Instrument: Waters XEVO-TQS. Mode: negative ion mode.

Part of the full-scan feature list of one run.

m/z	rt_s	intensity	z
216.642	354	2.7e7	-
174.965	354	6.3e6	-
175.157	354	4.8e6	-
174.901	354	4.7e6	-
375.085	354	4.6e6	-
217.283	357	3.0e7	-
174.773	357	4.9e6	-
175.093	359	6.2e6	-
172.852	417	4.7e6	-
172.660	462	4.4e6	-
172.788	784	5.1e6	-
172.916	879	4.6e6	-
325.281	892	1.4e7	-
324.705	892	1.0e7	-
311.198	892	6.7e6	-
311.070	892	6.2e6	-
325.921	892	5.9e6	-
325.537	892	5.8e6	-
311.262	892	5.7e6	-
310.749	892	5.3e6	-
255.182	892	4.6e6	-
282.966	894	1.8e7	-
283.030	894	1.7e7	-
283.286	894	1.7e7	-
283.158	894	1.5e7	-
283.094	894	1.5e7	-
283.222	894	1.4e7	-
283.414	894	1.4e7	-
283.350	894	1.4e7	-
282.902	894	1.3e7	-
283.542	894	1.3e7	-
339.173	894	1.3e7	-
282.838	894	1.2e7	-
282.774	894	1.0e7	-
338.789	894	1.0e7	-
338.917	894	9.5e6	-
338.853	894	8.4e6	-
282.710	894	5.3e6	-
95.064	908	5.3e6	-
94.808	981	1.2e7	-
